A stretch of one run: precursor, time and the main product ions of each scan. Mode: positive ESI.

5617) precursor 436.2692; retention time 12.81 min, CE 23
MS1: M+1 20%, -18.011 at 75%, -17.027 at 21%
Ion m/z	int
62.0204	352
63.0011	317
87.8685	340
103.9414	391
122.9491	367
202.0657	758
203.0222	323
204.7768	356
228.9711	999
398.9677	338

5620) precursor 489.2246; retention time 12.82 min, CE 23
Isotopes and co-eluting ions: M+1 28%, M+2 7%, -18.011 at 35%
Ion m/z	int
210.1403	7
377.1883	23
418.9971	10
433.2508	27
489.2252	999

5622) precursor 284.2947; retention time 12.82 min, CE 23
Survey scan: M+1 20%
Ion m/z	int
202.0779	8
284.2947	999

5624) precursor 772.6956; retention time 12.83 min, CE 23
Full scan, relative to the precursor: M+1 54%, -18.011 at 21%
Ion m/z	int
156.8346	152
160.1134	156
184.0737	424
199.8201	212
202.0881	170
226.2402	210
228.9662	779
344.7040	149
369.3509	999
372.7191	156
376.7967	162
398.1661	154
447.4844	173
722.9336	170

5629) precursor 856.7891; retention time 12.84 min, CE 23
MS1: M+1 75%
Ion m/z	int
95.8947	87
102.1276	999
149.1738	84
170.9620	75
174.1820	82
200.0815	84
227.0024	84
244.9673	94
293.9280	113
458.8728	105
769.4750	120

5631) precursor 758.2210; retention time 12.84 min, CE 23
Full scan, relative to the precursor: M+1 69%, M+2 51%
Ion m/z	int
149.0449	187
184.0730	262
202.0775	343
221.0853	117
228.9615	124
239.0950	137
281.0504	524
299.0613	999
341.0180	146
355.0694	472
359.0276	333
415.0362	481
429.0882	598
503.1067	510

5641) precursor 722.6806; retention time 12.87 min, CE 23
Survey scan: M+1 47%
Ion m/z	int
165.1624	313
197.8021	313
228.9658	999
232.8537	310
289.1831	315
308.3523	320
607.3904	662
663.4515	420

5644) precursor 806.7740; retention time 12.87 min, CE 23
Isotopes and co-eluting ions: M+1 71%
Ion m/z	int
102.1280	999
184.0736	672
368.6956	542
391.1477	480
405.7685	654

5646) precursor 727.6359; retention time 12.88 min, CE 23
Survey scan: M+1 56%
Ion m/z	int
359.2920	127
727.6349	999

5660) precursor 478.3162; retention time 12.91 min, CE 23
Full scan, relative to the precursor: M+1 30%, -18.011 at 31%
Ion m/z	int
202.0658	999
228.9701	744
237.7818	467
398.9640	511
472.9169	503

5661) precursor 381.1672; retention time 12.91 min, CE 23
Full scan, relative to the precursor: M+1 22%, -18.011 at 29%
Ion m/z	int
52.9258	7
65.9462	8
190.1385	7
228.9554	8
228.9689	23
346.3509	7
381.1670	999

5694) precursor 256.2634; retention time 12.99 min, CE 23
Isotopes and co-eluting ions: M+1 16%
Ion m/z	int
256.2631	999

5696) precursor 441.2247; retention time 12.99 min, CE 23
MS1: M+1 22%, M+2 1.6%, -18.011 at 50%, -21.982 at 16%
Ion m/z	int
228.9638	11
441.2242	999

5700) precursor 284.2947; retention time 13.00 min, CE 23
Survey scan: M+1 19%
Ion m/z	int
284.2944	999

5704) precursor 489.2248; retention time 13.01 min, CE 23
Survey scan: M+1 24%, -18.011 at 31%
Ion m/z	int
52.9565	8
143.8370	7
221.8792	6
377.1873	25
433.2506	16
489.2252	999

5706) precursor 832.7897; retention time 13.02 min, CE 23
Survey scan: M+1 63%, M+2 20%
Ion m/z	int
101.0828	59
102.1277	609
221.0851	168
228.9588	90
239.0954	137
281.0509	116
299.0617	356
355.0699	999
356.0711	210
359.0294	127
415.0366	119
429.0886	141
484.7021	74
503.1070	72

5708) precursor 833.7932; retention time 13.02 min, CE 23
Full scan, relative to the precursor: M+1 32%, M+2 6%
Ion m/z	int
102.1276	796
225.0428	117
239.0954	284
277.7565	100
281.0513	180
299.0622	263
300.0618	110
355.0697	999
356.0709	660
357.0680	280
429.0887	150
430.0914	126
439.1043	101
747.4948	228

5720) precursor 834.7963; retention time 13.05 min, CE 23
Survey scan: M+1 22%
Ion m/z	int
102.1279	548
121.9737	214
141.1798	222
184.0730	221
228.9707	560
239.0950	236
281.0508	289
299.0624	264
355.0701	999
356.0713	730
357.0678	717
358.0670	228
388.0185	221
747.4915	712

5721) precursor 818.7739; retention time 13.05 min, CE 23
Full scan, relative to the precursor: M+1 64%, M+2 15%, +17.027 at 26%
Ion m/z	int
104.9825	384
228.9641	999
389.8972	336
411.4638	337
495.4719	359
695.8279	432

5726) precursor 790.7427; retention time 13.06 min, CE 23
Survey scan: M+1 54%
Ion m/z	int
184.0737	157
185.0768	117
228.9638	163
291.1469	120
491.3718	186
493.3874	217
605.5488	999
606.5523	123
610.0096	120

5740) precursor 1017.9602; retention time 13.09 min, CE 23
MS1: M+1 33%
Ion m/z	int
202.0773	440
221.0845	330
223.0637	135
225.0442	120
239.0955	263
281.0511	177
295.1045	127
299.0619	368
355.0701	999
356.0712	216
359.0291	315
371.1022	130
415.0359	132
429.0901	393

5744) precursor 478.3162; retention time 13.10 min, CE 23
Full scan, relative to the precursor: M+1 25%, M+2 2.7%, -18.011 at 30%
Ion m/z	int
68.0281	165
88.0624	175
115.0649	158
132.0332	159
141.8813	155
179.9709	176
202.0778	999
228.9694	261
366.7448	169

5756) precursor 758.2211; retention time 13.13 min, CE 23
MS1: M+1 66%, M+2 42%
Ion m/z	int
149.0447	117
184.0739	164
221.0848	204
225.0436	131
228.9580	109
239.0951	174
281.0510	360
299.0617	999
341.0188	151
355.0699	459
359.0281	349
415.0367	519
429.0884	561
503.1079	522

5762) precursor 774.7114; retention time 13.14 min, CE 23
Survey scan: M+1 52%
Ion m/z	int
184.0730	804
228.9591	999
228.9738	751
230.1218	464
264.2606	462
313.2673	506
369.3521	672
439.1499	543

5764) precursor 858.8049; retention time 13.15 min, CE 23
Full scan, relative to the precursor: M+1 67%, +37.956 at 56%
Ion m/z	int
90.9278	120
93.8986	111
97.0127	127
102.1277	999
126.9925	126
416.7443	126
820.2479	129
830.9731	135

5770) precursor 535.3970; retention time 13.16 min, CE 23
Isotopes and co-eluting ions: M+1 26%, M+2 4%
Ion m/z	int
79.9783	8
84.0801	7
89.0598	8
109.8453	8
209.1167	10
325.1799	11
369.3008	9
391.2307	9
535.3964	999

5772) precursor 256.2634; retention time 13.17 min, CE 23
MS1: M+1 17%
Ion m/z	int
256.2632	999

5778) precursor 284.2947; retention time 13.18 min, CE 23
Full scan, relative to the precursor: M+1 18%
Ion m/z	int
284.2944	999

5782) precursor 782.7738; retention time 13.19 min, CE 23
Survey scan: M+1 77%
Ion m/z	int
93.0537	217
102.1276	999
153.8500	203
184.0735	515
201.9182	204
222.7648	183
371.9866	193
401.1247	181
556.0369	217
599.5012	266
689.6656	213
723.4948	533

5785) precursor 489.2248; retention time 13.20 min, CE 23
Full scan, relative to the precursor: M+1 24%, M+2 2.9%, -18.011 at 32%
Ion m/z	int
56.0878	5
222.7436	7
228.9582	16
228.9734	15
247.8327	7
311.7612	6
332.1129	6
377.1887	17
381.3730	7
433.2505	18
489.2252	999

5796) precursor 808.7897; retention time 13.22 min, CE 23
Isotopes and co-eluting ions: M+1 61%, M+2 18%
Ion m/z	int
102.1279	999
163.9863	234
184.0734	776
202.0891	445
228.9602	366
228.9720	358
232.1413	249
333.7345	287
340.4140	238
534.6738	239
552.7960	291
675.6829	251
717.3375	268

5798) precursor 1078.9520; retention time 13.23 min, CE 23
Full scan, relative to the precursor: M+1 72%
Ion m/z	int
133.7047	548
169.7329	565
228.9648	999
319.6234	494
451.2028	582

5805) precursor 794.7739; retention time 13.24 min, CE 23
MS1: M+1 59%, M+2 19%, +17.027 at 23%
Ion m/z	int
98.1202	260
184.0733	300
209.1166	350
228.9676	999
338.8173	295
354.9110	331
560.1774	289
605.5505	372

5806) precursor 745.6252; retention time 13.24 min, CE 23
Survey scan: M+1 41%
Ion m/z	int
249.8186	776
260.0587	750
339.9510	769
394.9548	759
483.5541	765
702.4756	999

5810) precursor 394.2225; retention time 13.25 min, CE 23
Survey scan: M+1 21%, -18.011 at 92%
Ion m/z	int
69.0960	823
116.0681	706
133.0871	884
175.8201	999
228.9658	916
260.9562	830
261.2638	710
267.3011	828
347.7098	786
352.8058	811
358.7807	739

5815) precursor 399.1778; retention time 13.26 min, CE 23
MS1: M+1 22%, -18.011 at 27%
Ion m/z	int
81.0699	5
116.1070	12
134.1176	14
228.9671	8
380.3525	10
381.3550	7
399.1775	999

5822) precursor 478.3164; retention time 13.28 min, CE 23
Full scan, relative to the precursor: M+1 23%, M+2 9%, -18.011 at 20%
Ion m/z	int
95.8643	406
180.9610	411
182.2167	449
214.9770	574
228.9576	999
228.9722	935

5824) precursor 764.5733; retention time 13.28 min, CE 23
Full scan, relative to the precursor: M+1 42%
Ion m/z	int
85.1012	44
88.0581	29
102.1277	999
236.7554	27
303.6751	31
395.8531	27
439.2512	30
467.3748	33
519.3486	26
521.8290	28
590.3127	25
607.3920	191
663.4533	247
764.5803	30

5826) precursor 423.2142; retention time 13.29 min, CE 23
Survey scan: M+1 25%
Ion m/z	int
89.0603	9
126.9080	10
133.0864	9
228.9567	10
228.9694	17
249.8758	8
423.2138	999

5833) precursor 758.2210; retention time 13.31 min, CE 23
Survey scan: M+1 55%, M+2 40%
Ion m/z	int
149.0452	126
184.0736	130
221.0840	225
225.0433	109
239.0951	212
281.0510	468
299.0616	999
341.0183	164
355.0699	490
359.0278	383
388.3269	130
415.0359	381
429.0888	589
503.1070	621

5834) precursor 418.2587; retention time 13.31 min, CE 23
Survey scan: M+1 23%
Ion m/z	int
56.9129	322
61.9601	307
153.1361	356
202.0891	592
228.9661	999
282.1721	312
319.7102	349
341.1779	335
342.3007	366

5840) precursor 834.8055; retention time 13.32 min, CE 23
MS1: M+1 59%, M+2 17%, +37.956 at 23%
Ion m/z	int
102.1278	999
111.8716	205
115.1576	199
154.0376	216
175.8630	215
221.0854	215
228.9668	696
262.2375	198
355.0700	985
356.0702	666
357.0680	599
652.0423	244
710.4289	216
747.4888	928

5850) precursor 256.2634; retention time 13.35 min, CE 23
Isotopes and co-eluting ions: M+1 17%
Ion m/z	int
256.2633	999

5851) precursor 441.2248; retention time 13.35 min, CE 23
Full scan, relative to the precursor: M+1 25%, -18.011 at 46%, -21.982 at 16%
Ion m/z	int
202.0778	20
228.9615	7
441.2246	999

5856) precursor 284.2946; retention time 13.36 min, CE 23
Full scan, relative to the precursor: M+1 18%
Ion m/z	int
202.0776	6
284.2945	999

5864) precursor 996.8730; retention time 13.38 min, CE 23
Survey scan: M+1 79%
Ion m/z	int
109.1014	81
133.1018	80
148.9759	70
192.1930	68
202.0780	318
215.1790	84
228.9641	130
242.7412	87
289.0396	67
562.9080	76
649.5928	256
667.5179	76
697.5919	999

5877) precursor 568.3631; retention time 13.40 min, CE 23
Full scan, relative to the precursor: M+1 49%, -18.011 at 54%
Ion m/z	int
66.9840	258
135.9107	239
228.9570	509
228.9718	548
366.0691	279
415.4962	243
483.2727	999
519.3145	268

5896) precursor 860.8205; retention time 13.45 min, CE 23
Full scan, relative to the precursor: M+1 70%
Ion m/z	int
102.1277	999
202.0888	122
236.8620	55
299.9966	67

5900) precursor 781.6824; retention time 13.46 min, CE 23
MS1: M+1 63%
Ion m/z	int
413.3386	106
781.6815	999

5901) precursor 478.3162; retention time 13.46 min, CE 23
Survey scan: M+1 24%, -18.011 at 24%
Ion m/z	int
71.1025	260
77.9125	274
121.8632	274
155.9256	237
222.8609	256
228.9679	999
452.2462	266

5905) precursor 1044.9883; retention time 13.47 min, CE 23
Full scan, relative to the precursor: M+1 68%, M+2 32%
Ion m/z	int
165.1049	614
166.7965	678
201.0963	688
295.9420	604
333.8026	999
846.6043	714
963.1995	756

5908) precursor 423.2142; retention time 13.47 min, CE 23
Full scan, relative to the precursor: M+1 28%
Ion m/z	int
51.0086	7
89.0596	14
133.0860	13
139.1593	8
195.9880	8
423.2141	999

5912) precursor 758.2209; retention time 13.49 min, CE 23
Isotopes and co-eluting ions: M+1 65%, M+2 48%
Ion m/z	int
149.0452	200
184.0737	207
221.0846	202
225.0432	120
239.0959	175
281.0508	456
295.1042	140
299.0615	999
341.0184	197
355.0698	564
359.0286	442
415.0359	497
429.0883	698
503.1069	581

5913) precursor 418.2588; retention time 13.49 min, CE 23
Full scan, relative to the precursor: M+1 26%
Ion m/z	int
93.9852	392
102.8988	298
105.8669	383
228.9620	999
228.9753	374
228.9971	336
328.8419	386
350.8636	340
418.2589	787

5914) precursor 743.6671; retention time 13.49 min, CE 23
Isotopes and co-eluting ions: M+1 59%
Ion m/z	int
174.8224	26
280.7723	27
320.1942	25
375.3235	185
384.7347	23
421.1614	22
743.6661	999

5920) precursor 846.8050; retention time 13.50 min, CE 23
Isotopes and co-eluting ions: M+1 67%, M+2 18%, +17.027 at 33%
Ion m/z	int
94.8780	463
181.9871	522
202.0657	999
411.4195	608
573.4916	718

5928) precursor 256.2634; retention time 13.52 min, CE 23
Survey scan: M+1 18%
Ion m/z	int
256.2632	999

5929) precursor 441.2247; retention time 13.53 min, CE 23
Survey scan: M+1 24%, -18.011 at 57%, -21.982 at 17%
Ion m/z	int
228.9684	7
441.2244	999

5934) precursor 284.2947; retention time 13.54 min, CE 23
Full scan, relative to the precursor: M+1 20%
Ion m/z	int
284.2944	999

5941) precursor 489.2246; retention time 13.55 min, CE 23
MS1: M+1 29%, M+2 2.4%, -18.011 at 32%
Ion m/z	int
119.1546	7
151.0344	6
166.9027	6
168.0736	5
202.8898	7
228.9656	25
377.1880	17
385.8065	7
400.9868	9
433.2510	19
489.2253	999

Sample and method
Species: Homo sapiens
Instrument: Thermo Orbitrap Exploris 240
Sample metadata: strain: HFF-hTERT fibroblasts; treatment: HCMV infection (TB40/E-GFP); material: cultured fibroblast cells; time: 48 hours post infection; sample source: Primary human fibroblast cells (HFF)
Dataset: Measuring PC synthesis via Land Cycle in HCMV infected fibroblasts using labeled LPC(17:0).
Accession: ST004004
